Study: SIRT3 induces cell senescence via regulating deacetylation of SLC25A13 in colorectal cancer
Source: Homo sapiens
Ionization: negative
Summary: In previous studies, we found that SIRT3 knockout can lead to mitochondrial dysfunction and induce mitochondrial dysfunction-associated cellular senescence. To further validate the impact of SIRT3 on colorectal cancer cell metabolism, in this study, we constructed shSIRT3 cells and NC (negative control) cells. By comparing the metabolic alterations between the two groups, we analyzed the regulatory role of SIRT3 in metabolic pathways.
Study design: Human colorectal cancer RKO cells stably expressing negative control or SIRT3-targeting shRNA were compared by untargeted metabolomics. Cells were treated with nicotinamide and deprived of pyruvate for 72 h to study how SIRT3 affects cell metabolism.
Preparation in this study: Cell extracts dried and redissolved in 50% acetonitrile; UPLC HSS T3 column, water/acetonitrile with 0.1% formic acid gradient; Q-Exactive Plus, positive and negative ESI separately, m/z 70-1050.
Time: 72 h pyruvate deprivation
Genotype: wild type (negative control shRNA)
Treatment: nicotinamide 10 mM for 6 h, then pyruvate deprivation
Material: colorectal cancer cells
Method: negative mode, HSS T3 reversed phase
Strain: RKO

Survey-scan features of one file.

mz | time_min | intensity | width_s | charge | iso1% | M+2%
392.185 | 9.40 | 1.4e6 | 5 | 1 | 15 | -
397.176 | 9.40 | 5.2e5 | 6 | - | - | -
204.065 | 9.40 | 3.2e5 | 4 | - | - | -
463.185 | 9.40 | 2.0e5 | 5 | - | - | -
414.166 | 9.40 | 1.8e5 | 4 | - | - | -
492.028 | 9.40 | 1.6e5 | 6 | - | - | -
373.082 | 9.42 | 8.8e5 | 8 | 1 | 19 | -
273.123 | 9.42 | 4.7e5 | 7 | 1 | 19 | -
317.116 | 9.42 | 3.9e5 | 6 | - | - | -
703.208 | 9.42 | 3.7e5 | 6 | 1 | 30 | -
502.221 | 9.42 | 3.2e5 | 7 | - | - | -
451.025 | 9.42 | 3.1e5 | 5 | - | - | -
323.106 | 9.42 | 3.1e5 | 7 | - | - | -
138.029 | 9.42 | 3.1e5 | 40 | - | - | -
496.022 | 9.42 | 2.8e5 | 7 | - | - | -
305.095 | 9.42 | 2.4e5 | 6 | - | - | -
406.143 | 9.42 | 2.4e5 | 6 | - | - | -
193.072 | 9.42 | 2.0e5 | 28 | - | - | -
133.039 | 9.42 | 2.0e5 | 126 | - | - | -
177.076 | 9.42 | 1.7e5 | 123 | - | - | -
345.111 | 9.43 | 5.7e5 | 6 | - | - | -
414.096 | 9.43 | 5.2e5 | 7 | - | - | -
303.137 | 9.43 | 3.9e5 | 4 | - | - | -
257.095 | 9.43 | 3.3e5 | 5 | - | - | -
164.034 | 9.43 | 2.8e5 | 12 | - | - | -
436.078 | 9.43 | 2.4e5 | 7 | - | - | -
453.025 | 9.43 | 1.8e5 | 8 | - | - | -
419.088 | 9.43 | 1.5e5 | 6 | - | - | -
422.138 | 9.45 | 4.8e5 | 5 | - | - | -
189.112 | 9.45 | 4.3e5 | 7 | - | - | -
244.027 | 9.45 | 2.1e5 | 9 | - | - | -
228.032 | 9.45 | 1.6e5 | 6 | - | - | -
241.072 | 9.46 | 6.6e5 | 5 | - | - | -
332.218 | 9.46 | 3.8e5 | 4 | - | - | -
349.208 | 9.46 | 2.1e5 | 4 | - | - | -
149.059 | 9.46 | 1.9e5 | 10 | - | - | -
475.159 | 9.46 | 1.6e5 | 4 | - | - | -
448.153 | 9.48 | 7.9e5 | 5 | 1 | 23 | -
573.294 | 9.48 | 2.9e5 | 6 | - | - | -
1038.017 | 9.50 | 8.0e5 | 5 | 2 | 113 | -
209.078 | 9.52 | 7.9e5 | 5 | - | - | -
125.095 | 9.52 | 5.5e5 | 5 | - | - | -
154.013 | 9.52 | 1.8e5 | 27 | - | - | -
362.874 | 9.53 | 3.8e5 | 164 | - | - | -
377.083 | 9.53 | 2.9e5 | 6 | - | - | -
157.085 | 9.53 | 2.8e5 | 61 | - | - | -
718.262 | 9.53 | 1.8e5 | 9 | - | - | -
498.226 | 9.53 | 1.8e5 | 4 | - | - | -
333.090 | 9.57 | 1.3e6 | 6 | 1 | 16 | -
162.065 | 9.57 | 2.7e5 | 105 | - | - | -
459.164 | 9.57 | 1.6e5 | 6 | - | - | -
564.247 | 9.57 | 1.6e5 | 4 | - | - | -
401.076 | 9.58 | 5.6e5 | 8 | 1 | 28 | -
574.278 | 9.58 | 2.2e5 | 21 | - | - | -
214.143 | 9.62 | 8.4e5 | 5 | - | - | -
542.216 | 9.62 | 6.1e5 | 6 | 1 | 22 | -
193.049 | 9.62 | 4.2e5 | 6 | - | - | -
215.034 | 9.62 | 2.0e5 | 5 | - | - | -
221.081 | 9.63 | 2.6e5 | 5 | - | - | -
460.211 | 9.63 | 2.4e5 | 7 | - | - | -
210.112 | 9.63 | 2.1e5 | 7 | - | - | -
427.189 | 9.63 | 1.8e5 | 4 | - | - | -
247.021 | 9.65 | 4.2e5 | 6 | - | - | -
337.121 | 9.65 | 3.9e5 | 4 | - | - | -
473.143 | 9.65 | 1.5e5 | 10 | - | - | -
1029.515 | 9.67 | 2.2e5 | 4 | - | - | -
102.955 | 9.67 | 1.7e5 | 72 | - | - | -
421.035 | 9.68 | 1.8e5 | 27 | - | - | -
243.122 | 9.70 | 2.4e5 | 7 | - | - | -
82.028 | 9.72 | 8.7e5 | 181 | - | - | -
138.029 | 9.72 | 2.9e5 | 39 | - | - | -
249.021 | 9.72 | 2.8e5 | 5 | - | - | -
269.121 | 9.72 | 2.1e5 | 49 | - | - | -
475.159 | 9.72 | 2.0e5 | 8 | - | - | -
144.055 | 9.73 | 2.1e5 | 8 | - | - | -
196.071 | 9.73 | 1.9e5 | 122 | - | - | -
231.930 | 9.75 | 1.6e6 | 174 | - | - | -
207.011 | 9.75 | 5.4e5 | 25 | - | - | -
371.058 | 9.77 | 1.6e6 | 26 | 1 | 21 | -
386.210 | 9.77 | 8.3e5 | 8 | 1 | 20 | -
199.096 | 9.77 | 3.7e5 | 22 | - | - | -
227.127 | 9.77 | 3.2e5 | 7 | - | - | -
476.091 | 9.77 | 1.6e5 | 5 | - | - | -
144.044 | 9.78 | 1.2e6 | 6 | - | - | -
321.190 | 9.78 | 3.5e5 | 8 | - | - | -
212.091 | 9.80 | 1.8e5 | 11 | - | - | -
208.096 | 9.80 | 1.5e5 | 10 | - | - | -
145.085 | 9.82 | 1.4e6 | 5 | - | - | -
226.107 | 9.82 | 1.1e6 | 5 | - | - | -
88.986 | 9.82 | 1.7e5 | 14 | - | - | -
229.143 | 9.82 | 1.6e5 | 34 | - | - | -
374.253 | 9.85 | 2.8e5 | 6 | - | - | -
480.296 | 9.85 | 2.0e5 | 31 | - | - | -
401.076 | 9.87 | 4.9e5 | 8 | 1 | 31 | -
200.091 | 9.87 | 2.7e5 | 7 | - | - | -
421.185 | 9.87 | 2.4e5 | 4 | - | - | -
272.113 | 9.87 | 1.8e5 | 8 | - | - | -
490.221 | 9.88 | 1.7e5 | 6 | - | - | -
359.127 | 9.90 | 7.5e5 | 6 | 1 | 20 | -
602.309 | 9.92 | 9.5e5 | 13 | 1 | 33 | -
